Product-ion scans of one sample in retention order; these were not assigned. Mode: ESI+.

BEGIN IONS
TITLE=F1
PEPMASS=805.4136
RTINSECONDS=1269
805.4134 100
184.0738 6
577.2052 4
329.0291 4
END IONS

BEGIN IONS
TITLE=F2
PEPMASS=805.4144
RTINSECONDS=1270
805.4122 100
329.0275 5
577.2040 4
555.2217 3
270.9852 2
END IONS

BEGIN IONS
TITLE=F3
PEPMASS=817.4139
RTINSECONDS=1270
817.4136 100
329.0279 4
END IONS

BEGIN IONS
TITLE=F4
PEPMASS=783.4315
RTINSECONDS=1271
557.4175 100
558.4205 43
783.4330 21
551.2501 9
559.4240 9
573.2347 8
347.2184 8
325.2362 5
END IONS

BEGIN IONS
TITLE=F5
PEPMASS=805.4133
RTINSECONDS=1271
805.4133 100
577.2048 3
555.2184 3
329.0278 3
270.9857 2
198.9648 2
184.0728 1
286.9818 1
END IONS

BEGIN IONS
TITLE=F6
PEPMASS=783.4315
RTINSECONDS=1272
557.4168 100
558.4199 37
783.4306 17
551.2498 9
325.2353 8
559.4222 8
347.2184 6
573.2322 5
END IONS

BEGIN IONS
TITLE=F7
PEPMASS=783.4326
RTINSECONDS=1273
557.4172 100
558.4200 37
783.4313 19
559.4235 9
551.2490 8
325.2352 7
347.2192 6
573.2324 5
END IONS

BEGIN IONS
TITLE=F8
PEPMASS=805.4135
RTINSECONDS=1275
805.4138 100
329.0281 4
555.2211 3
577.2050 3
270.9871 3
198.9652 2
228.9754 1
286.9802 1
184.0739 1
END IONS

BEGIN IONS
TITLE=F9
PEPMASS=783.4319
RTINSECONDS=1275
557.4170 100
558.4205 41
783.4316 21
551.2479 9
559.4236 7
325.2355 7
347.2192 6
573.2352 5
END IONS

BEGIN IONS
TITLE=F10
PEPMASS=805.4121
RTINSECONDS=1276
805.4134 100
577.2033 4
329.0273 4
270.9852 3
555.2190 3
228.9749 1
288.9964 1
198.9642 1
182.9693 1
END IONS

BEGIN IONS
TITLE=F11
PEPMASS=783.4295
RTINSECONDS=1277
557.4171 100
558.4199 35
783.4314 20
551.2485 8
325.2356 6
232.9075 5
573.2319 5
164.9203 5
347.2198 5
END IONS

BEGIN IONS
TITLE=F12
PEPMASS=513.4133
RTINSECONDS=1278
513.4122 100
142.9384 26
144.9346 3
END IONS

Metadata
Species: Pseudo-nitzschia multistriata
Acquired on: Bruker Daltonics maXis series
Material: cell pellet endo-metabolites
Medium: artificial sea water
Dataset: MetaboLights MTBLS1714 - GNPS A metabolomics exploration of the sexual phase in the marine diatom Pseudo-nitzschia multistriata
